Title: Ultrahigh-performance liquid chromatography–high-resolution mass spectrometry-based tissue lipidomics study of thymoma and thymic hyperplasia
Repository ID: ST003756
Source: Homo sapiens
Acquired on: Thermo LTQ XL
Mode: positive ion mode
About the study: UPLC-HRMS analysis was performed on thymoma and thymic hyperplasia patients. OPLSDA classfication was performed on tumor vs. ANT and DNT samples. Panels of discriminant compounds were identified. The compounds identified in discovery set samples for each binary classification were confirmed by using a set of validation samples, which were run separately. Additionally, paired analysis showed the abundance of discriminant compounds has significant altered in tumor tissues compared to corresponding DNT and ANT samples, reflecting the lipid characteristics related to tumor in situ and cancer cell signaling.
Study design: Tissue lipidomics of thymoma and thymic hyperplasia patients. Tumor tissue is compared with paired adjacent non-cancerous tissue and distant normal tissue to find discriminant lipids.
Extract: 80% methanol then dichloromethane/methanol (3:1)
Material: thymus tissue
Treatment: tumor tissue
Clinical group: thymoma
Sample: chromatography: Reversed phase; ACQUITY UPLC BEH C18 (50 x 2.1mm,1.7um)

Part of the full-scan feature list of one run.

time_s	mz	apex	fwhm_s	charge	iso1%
430	759.081	8.9e3	12	3	184
431	189.645	5.4e4	15	2	15
431	196.813	3.3e4	10	-	-
431	758.329	3.3e4	10	2	50
431	189.895	2.3e4	15	-	-
431	758.878	2.1e4	14	2	71
431	758.281	2.1e4	9	2	120
431	758.306	2.1e4	13	2	99
431	759.455	2.0e4	12	3	81
431	758.842	1.9e4	11	3	69
431	758.259	1.8e4	10	1	69
431	875.538	1.6e4	12	-	-
431	198.681	1.5e4	14	-	-
431	794.746	1.5e4	12	-	-
431	1158.331	1.4e4	6	2	75
431	758.890	1.4e4	16	2	102
431	758.919	1.3e4	10	2	122
431	758.227	1.2e4	14	-	-
431	759.768	1.2e4	10	-	-
431	758.982	1.2e4	14	3	87
431	759.858	1.2e4	11	-	-
431	759.154	1.0e4	9	-	-
431	770.559	7.9e3	7	-	-
432	784.560	5.7e4	4	-	-
432	273.493	2.4e4	11	-	-
432	759.447	2.0e4	6	3	72
432	198.687	1.6e4	16	-	-
432	759.071	1.5e4	9	-	-
432	758.909	1.3e4	14	2	135
432	838.564	1.3e4	9	-	-
432	758.196	1.3e4	11	-	-
432	758.898	1.2e4	11	2	118
432	617.953	1.0e4	9	-	-
432	759.830	9.7e3	11	-	-
432	764.673	8.9e3	14	-	-
432	1142.267	8.7e3	15	-	-
432	759.989	8.4e3	14	-	-
432	759.612	8.2e4	16	-	-
432	758.673	5.7e4	15	1	44
432	758.464	5.0e4	14	1	48
432	759.481	3.1e4	12	1	32
432	759.672	2.6e4	13	-	-
432	758.780	2.5e4	11	1	58
432	758.353	2.3e4	13	2	52
432	758.958	1.2e4	13	-	-
432	759.007	1.1e4	6	3	122
432	759.020	1.0e4	14	3	134
432	829.676	9.5e3	14	-	-
432	752.540	8.8e3	14	-	-
432	760.966	8.6e3	9	-	-
433	758.487	6.8e4	14	1	43
433	759.618	4.8e4	6	-	-
433	759.641	4.2e4	13	-	-
433	758.393	2.8e4	13	1	53
433	758.740	2.6e4	6	1	54
433	758.756	2.2e4	14	1	53
433	784.492	2.1e4	5	-	-
433	198.683	1.6e4	11	-	-
433	794.734	1.2e4	23	-	-
433	759.169	9.8e3	10	-	-
434	820.581	6.8e4	12	1	48
434	758.432	4.3e4	12	1	41
434	784.653	3.2e4	13	-	-
434	784.517	2.6e4	15	-	-
434	784.443	1.7e4	4	-	-
434	784.394	7.8e3	5	3	144
435	717.589	7.2e4	14	-	-
435	838.546	5.2e4	14	-	-
435	690.505	2.3e4	12	1	45
435	736.585	1.7e4	16	-	-
435	682.555	1.7e4	7	1	31
435	784.710	1.3e4	12	-	-
435	784.463	1.3e4	6	-	-
435	192.855	1.2e4	12	-	-
435	965.548	9.7e3	6	-	-
435	759.408	9.0e3	5	3	160
435	719.596	8.9e3	8	-	-
436	784.611	9.8e4	7	1	53
436	784.495	2.0e4	6	-	-
436	784.668	2.0e4	12	-	-
436	785.533	1.7e4	13	-	-
436	1172.842	9.1e3	5	-	-
437	784.633	4.2e4	14	1	30
437	784.529	3.2e4	12	1	56
437	788.592	2.3e4	13	-	-
437	429.144	1.0e4	8	-	-
437	1186.340	9.7e3	14	-	-
438	784.657	4.0e4	6	1	49
438	784.641	3.3e4	10	1	38
438	785.521	2.1e4	10	-	-
438	196.148	2.0e4	14	-	-
438	784.688	1.9e4	7	1	56
438	784.472	1.2e4	12	1	60
438	856.578	1.2e4	11	-	-
438	767.556	1.2e4	9	-	-
438	737.588	1.0e4	10	-	-
439	784.551	9.1e4	11	1	52
439	784.623	7.2e4	16	1	28
439	785.624	3.7e4	16	-	-
439	784.506	2.8e4	8	1	52
